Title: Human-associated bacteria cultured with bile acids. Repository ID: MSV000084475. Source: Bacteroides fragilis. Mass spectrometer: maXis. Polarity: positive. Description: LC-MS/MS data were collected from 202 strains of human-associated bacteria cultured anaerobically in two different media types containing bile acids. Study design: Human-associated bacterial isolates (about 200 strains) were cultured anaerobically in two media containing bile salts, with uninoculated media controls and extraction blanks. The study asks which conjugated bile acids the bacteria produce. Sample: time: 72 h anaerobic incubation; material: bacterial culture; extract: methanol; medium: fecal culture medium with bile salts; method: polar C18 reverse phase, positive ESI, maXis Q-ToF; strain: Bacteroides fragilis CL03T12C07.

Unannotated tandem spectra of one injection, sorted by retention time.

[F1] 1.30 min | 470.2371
147.0784, 999 | 427.2373, 951 | 127.0882, 836 | 171.0764, 793 | 86.0600, 757 | 268.1304, 575 | 397.1955, 545 | 187.1064, 521 | 189.1221, 509 | 132.1039, 454 | 183.1137, 442 | 247.1302, 442 | 226.1191, 436 | 313.1641, 436 | 198.1246, 406 | 215.1438, 406 | 306.1538, 393 | 201.1189, 388 | 455.2473, 381 | 269.0022, 351 | 226.1557, 339 | 242.0493, 339

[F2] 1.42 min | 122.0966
105.0697, 999 | 79.0529, 537 | 103.0526, 521 | 77.0384, 425 | 105.0451, 260 | 106.0715, 209 | 96.9939, 136 | 104.0592, 99 | 95.0486, 84 | 120.0766, 80 | 91.0539, 71 | 78.0418, 60 | 84.0545, 51 | 99.9471, 42 | 105.0251, 39 | 78.9843, 37 | 80.0488, 36 | 97.9943, 34

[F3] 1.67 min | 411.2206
127.0858, 999 | 250.1094, 764 | 231.0502, 739 | 280.1185, 739 | 400.2355, 643 | 278.1620, 599 | 325.1306, 599 | 326.9763, 582 | 263.0425, 530 | 226.1170, 521 | 154.1185, 504 | 364.1976, 504 | 326.0740, 495 | 334.1773, 460 | 230.1525, 452 | 132.0159, 443 | 314.7769, 434 | 128.0878, 426 | 173.0456, 426 | 182.1029, 426 | 375.1354, 426 | 146.0254, 417

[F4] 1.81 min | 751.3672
751.3719, 999 | 283.1023, 247 | 301.1864, 242 | 244.1671, 228 | 390.0669, 210 | 147.1118, 200 | 554.4645, 136 | 619.3510, 136 | 483.0974, 131 | 632.9952, 131 | 577.9189, 126 | 748.3538, 126 | 748.3007, 124 | 252.0395, 121 | 242.1021, 114 | 283.1649, 114 | 413.4358, 114 | 503.1249, 111 | 454.2019, 109 | 438.0941, 104 | 587.5160, 104 | 117.0701, 101

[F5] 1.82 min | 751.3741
751.3708, 999 | 301.1864, 455 | 244.1669, 280 | 423.1971, 219 | 381.1610, 191 | 118.0304, 175 | 365.1488, 173 | 484.0356, 165 | 733.3586, 155 | 671.5197, 147 | 455.2180, 142 | 622.0439, 142 | 457.1188, 140 | 428.0256, 135 | 112.0768, 127 | 611.7695, 127 | 481.0579, 122 | 647.0776, 117 | 438.6910, 114 | 635.5959, 114 | 739.8392, 114 | 155.0834, 107

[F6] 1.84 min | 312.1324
180.0872, 999 | 181.0888, 212 | 116.0719, 155 | 110.0724, 152 | 86.0973, 115 | 244.0949, 115 | 139.1306, 112 | 169.1310, 104 | 286.1870, 91 | 287.0315, 91 | 196.1040, 86 | 186.9547, 83 | 253.0456, 83 | 153.1045, 77 | 194.9135, 75 | 156.0780, 74 | 181.0068, 74 | 209.9527, 74 | 114.1019, 72 | 189.0875, 72 | 211.1440, 72 | 310.0888, 72

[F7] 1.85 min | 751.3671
751.3699, 999 | 244.1687, 353 | 301.1833, 330 | 451.1922, 178 | 469.2706, 154 | 226.1554, 139 | 526.2845, 123 | 380.1606, 121 | 598.5361, 111 | 226.1170, 98 | 147.1110, 96 | 420.0490, 96 | 381.1645, 91 | 557.1322, 88 | 194.0476, 86 | 379.0201, 86 | 408.0503, 85 | 670.6035, 85 | 271.1985, 83 | 387.1073, 81 | 503.5487, 81 | 702.7845, 81

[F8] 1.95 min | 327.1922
116.0692, 999 | 213.1217, 706 | 186.1190, 386 | 214.1276, 223 | 224.1027, 200 | 304.1369, 198 | 129.1050, 185 | 211.1462, 183 | 148.0786, 168 | 183.1514, 153 | 127.0830, 150 | 140.0864, 150 | 241.1344, 148 | 273.1441, 148 | 298.3512, 145 | 225.0862, 143 | 311.1638, 143 | 240.1283, 138 | 296.1265, 138 | 122.0710, 135 | 155.0833, 133 | 289.8433, 133

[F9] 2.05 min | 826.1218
622.0289, 999 | 188.0707, 465 | 623.0303, 280 | 205.0993, 126 | 146.0614, 74 | 189.0764, 73 | 540.0131, 52 | 159.0935, 30 | 206.1008, 29 | 386.6772, 28 | 227.0824, 27 | 435.0754, 22 | 628.4144, 21

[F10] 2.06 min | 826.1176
622.0287, 999 | 188.0708, 379 | 205.0972, 190 | 623.0305, 188 | 189.0762, 31 | 146.0570, 26

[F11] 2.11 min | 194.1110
135.0434, 999 | 107.0507, 265 | 194.1125, 219 | 133.0767, 197 | 106.0687, 166 | 136.0827, 150 | 126.0231, 144 | 135.0117, 119 | 84.0807, 106 | 108.0496, 95 | 167.9137, 93 | 103.0517, 88 | 185.9239, 88 | 86.9879, 84 | 82.9341, 77 | 150.9157, 75 | 190.0940, 75 | 169.1354, 71 | 136.9319, 64 | 150.1012, 64 | 80.9713, 62 | 137.0564, 55

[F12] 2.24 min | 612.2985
286.1402, 999 | 456.2083, 444 | 171.0769, 340 | 189.0881, 310 | 287.1416, 170 | 268.1296, 157 | 155.0820, 138 | 343.1601, 113 | 457.2137, 109 | 86.0592, 106 | 129.1020, 105 | 127.0857, 71 | 381.1790, 48 | 288.1429, 47 | 173.0925, 45 | 396.2320, 43 | 190.0927, 36 | 458.2151, 36 | 226.1197, 33 | 187.0720, 30 | 128.0901, 29 | 143.0820, 29

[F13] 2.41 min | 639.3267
496.7624, 999 | 411.2239, 977 | 524.3060, 783 | 86.0966, 753 | 213.1599, 682 | 266.1503, 616 | 323.1953, 567 | 585.2506, 513 | 318.1334, 496 | 312.1597, 485 | 286.1400, 481 | 311.1683, 447 | 359.2195, 440 | 185.1642, 435 | 412.2303, 423 | 497.2637, 410 | 415.1827, 406 | 268.1299, 399 | 612.3164, 373 | 329.1836, 353 | 341.2053, 352 | 171.0769, 348

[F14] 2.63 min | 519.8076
185.1639, 999 | 116.0713, 338 | 86.0979, 289 | 155.0833, 201 | 342.2013, 181 | 189.0916, 159 | 127.0888, 152 | 171.0809, 141 | 410.2599, 141 | 263.1367, 128 | 228.1060, 123 | 181.1346, 109 | 413.2354, 109 | 229.1507, 106 | 303.1597, 103 | 189.1252, 102 | 212.1072, 102 | 254.1397, 102 | 413.7266, 100 | 270.1866, 99 | 312.1929, 99 | 366.2095, 99

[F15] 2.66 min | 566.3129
169.1319, 999 | 197.1297, 505 | 170.1388, 391 | 409.2059, 347 | 526.3152, 282 | 177.1115, 267 | 525.3105, 263 | 110.0721, 222 | 338.1357, 193 | 354.1231, 156 | 546.7426, 152 | 229.1501, 150 | 196.1051, 148 | 319.1454, 148 | 482.2144, 143 | 224.1417, 141 | 499.2219, 141 | 547.2928, 139 | 255.0901, 133 | 236.1654, 130 | 260.1486, 130 | 313.1758, 128

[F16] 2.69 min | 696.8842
258.1084, 999 | 568.3312, 840 | 568.8400, 680 | 696.8854, 628 | 169.1350, 559 | 687.8842, 500 | 230.1143, 456 | 240.0992, 446 | 197.1288, 424 | 409.2063, 404 | 688.3795, 365 | 437.2061, 295 | 455.2442, 289 | 338.1391, 274 | 339.1353, 259 | 310.2080, 209 | 569.3405, 208 | 116.0705, 185 | 454.2249, 183 | 539.3223, 174 | 195.0735, 166 | 688.8813, 164

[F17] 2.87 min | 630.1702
303.0870, 999 | 476.1158, 567 | 331.1009, 290 | 483.1080, 207 | 304.0891, 206 | 325.0747, 180 | 129.0530, 150 | 85.0275, 111 | 503.0806, 110 | 301.0705, 73 | 521.0977, 62 | 305.0983, 61 | 153.0174, 60 | 316.0720, 54 | 337.0581, 49 | 326.0782, 47 | 359.0417, 43 | 477.1260, 43 | 158.9972, 42 | 477.1586, 42 | 177.0558, 41 | 97.0276, 39

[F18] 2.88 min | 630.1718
303.0867, 999 | 331.1006, 571 | 304.0882, 357 | 483.1093, 216 | 401.0848, 214 | 325.0681, 186 | 476.1188, 167 | 129.0570, 160 | 276.1307, 135 | 302.1442, 110 | 601.1324, 102 | 419.0646, 101 | 298.1555, 92 | 487.1295, 90 | 277.1571, 89 | 279.1565, 88 | 377.0576, 85 | 606.2910, 84 | 479.1249, 81 | 483.3495, 81 | 86.0973, 77 | 465.1145, 77

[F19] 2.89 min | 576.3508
229.1559, 999 | 213.1611, 378 | 185.1659, 324 | 187.1099, 203 | 183.1455, 188 | 342.2094, 149 | 160.0396, 147 | 524.8871, 140 | 153.0524, 138 | 405.2213, 138 | 548.3268, 136 | 230.1613, 132 | 331.1988, 130 | 198.1163, 127 | 227.1384, 125 | 142.0847, 123 | 211.1457, 119 | 356.1125, 119 | 292.9591, 117 | 246.9979, 114 | 370.1887, 114 | 173.0656, 112

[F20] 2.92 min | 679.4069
213.1228, 999 | 116.0727, 255 | 214.1261, 131 | 605.3820, 111 | 503.5577, 107 | 534.7595, 107 | 465.1581, 105 | 171.0739, 103 | 456.4682, 103 | 583.7781, 103 | 617.0660, 102 | 482.0175, 98 | 599.7596, 98 | 226.1075, 96 | 369.9855, 96 | 637.2684, 96 | 178.0542, 94 | 508.0288, 94 | 308.2117, 90 | 420.1218, 90 | 463.2227, 90 | 413.2530, 89

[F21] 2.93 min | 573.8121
116.0709, 999 | 187.1085, 658 | 494.2408, 245 | 110.0699, 148 | 365.1954, 138 | 229.1580, 113 | 364.2394, 107 | 183.1532, 103 | 449.0665, 96 | 142.0877, 94 | 117.0747, 84 | 344.1459, 81 | 127.0836, 79 | 215.1005, 75 | 459.1808, 75 | 365.2357, 74 | 136.0764, 71 | 251.1479, 70 | 347.1790, 69 | 223.1567, 68 | 155.0845, 65 | 179.0399, 65

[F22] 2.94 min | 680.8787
213.1244, 999 | 116.0697, 212 | 377.0919, 177 | 312.1607, 165 | 214.1286, 161 | 187.1423, 145 | 215.1266, 140 | 259.1735, 120 | 237.0551, 118 | 387.0885, 116 | 443.1328, 114 | 326.2094, 112 | 508.7638, 112 | 501.2410, 106 | 211.1372, 104 | 259.0714, 104 | 580.3606, 102 | 677.9731, 102 | 567.8064, 96 | 226.1187, 94 | 290.1341, 94 | 309.2091, 94

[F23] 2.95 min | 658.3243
116.0716, 999 | 227.1012, 462 | 340.1363, 353 | 226.1562, 340 | 227.1594, 208 | 228.1004, 202 | 245.1147, 199 | 217.1348, 184 | 585.3411, 184 | 487.2036, 178 | 516.2762, 167 | 470.2811, 160 | 656.3381, 154 | 521.1353, 150 | 459.2067, 147 | 479.7514, 147 | 588.4850, 132 | 194.0526, 130 | 197.0583, 126 | 566.9708, 124 | 612.1791, 124 | 195.0645, 121

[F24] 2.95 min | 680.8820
213.1253, 999 | 330.1640, 503 | 217.1396, 287 | 116.0707, 283 | 566.8092, 211 | 214.1263, 209 | 231.1094, 197 | 401.2413, 179 | 415.2295, 176 | 568.3005, 172 | 513.3808, 162 | 594.3245, 162 | 187.1464, 160 | 608.3182, 160 | 212.1027, 153 | 523.1785, 153 | 677.3361, 151 | 189.1514, 144 | 405.0952, 144 | 484.1993, 144 | 445.6844, 141 | 173.1270, 139

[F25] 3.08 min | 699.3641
699.3566, 999 | 86.0988, 670 | 644.0044, 412 | 197.1251, 306 | 650.8343, 218 | 116.0750, 186 | 326.1740, 175 | 518.2151, 175 | 169.1280, 173 | 213.1150, 170 | 449.1808, 159 | 625.9733, 159 | 476.9044, 157 | 233.1246, 151 | 513.4703, 151 | 265.1660, 149 | 505.4942, 144 | 589.6559, 144 | 607.7174, 144 | 463.0125, 141 | 323.2032, 135 | 568.7635, 135

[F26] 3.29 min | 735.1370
229.1542, 999 | 213.1229, 532 | 86.0973, 302 | 230.1597, 215 | 187.1105, 181 | 261.1556, 173 | 330.1658, 173 | 439.2890, 161 | 254.1154, 148 | 342.2376, 138 | 269.0555, 136 | 329.1736, 136 | 706.3964, 134 | 297.1480, 131 | 207.1115, 127 | 644.2809, 127 | 639.3159, 125 | 350.1254, 119 | 354.2133, 119 | 682.1147, 119 | 153.1626, 115 | 214.1314, 115

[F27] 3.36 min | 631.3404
229.1557, 999 | 357.1454, 204 | 187.1074, 198 | 580.3107, 130 | 508.9987, 122 | 319.8572, 120 | 409.2068, 118 | 383.4335, 112 | 622.2556, 109 | 115.0849, 105 | 230.1596, 105 | 84.0457, 99 | 338.1841, 99 | 470.0679, 97 | 301.2236, 95 | 423.2763, 93 | 427.7329, 93 | 534.2990, 93 | 608.2985, 93 | 478.3472, 91 | 236.1468, 89 | 501.1036, 89

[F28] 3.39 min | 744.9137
437.1989, 999 | 338.1371, 497 | 229.1557, 427 | 333.0645, 352 | 169.1325, 322 | 409.2032, 316 | 624.8810, 289 | 197.1295, 283 | 550.2800, 283 | 686.8651, 241 | 654.3730, 230 | 311.0833, 208 | 338.1805, 183 | 626.3881, 178 | 557.6005, 166 | 621.1488, 166 | 86.0966, 161 | 562.1965, 161 | 613.3044, 161 | 399.2170, 155 | 591.2555, 155 | 607.6442, 155

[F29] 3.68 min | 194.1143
135.0436, 999 | 107.0467, 421 | 190.9608, 138 | 117.9354, 126 | 136.0469, 124 | 79.0554, 98 | 162.9046, 98 | 134.0699, 88 | 168.9499, 88 | 122.0698, 78 | 134.8954, 76 | 136.9231, 74 | 192.1024, 72 | 134.9438, 70 | 77.0393, 68 | 148.0587, 68 | 154.9742, 64 | 108.0535, 62 | 137.1059, 60 | 180.9070, 56 | 149.9403, 50 | 110.1507, 46

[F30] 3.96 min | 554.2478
554.2455, 999 | 336.0215, 76 | 526.7786, 76 | 398.4607, 75 | 499.3023, 74 | 142.0639, 71 | 457.0879, 71 | 377.0684, 65 | 251.1101, 64 | 360.8612, 62 | 147.0777, 60 | 256.1653, 59 | 319.3525, 59 | 332.2195, 57 | 136.0779, 55 | 257.9276, 55 | 536.2307, 55 | 397.0288, 53 | 551.0751, 53 | 401.1391, 52 | 408.8279, 51 | 455.5484, 51
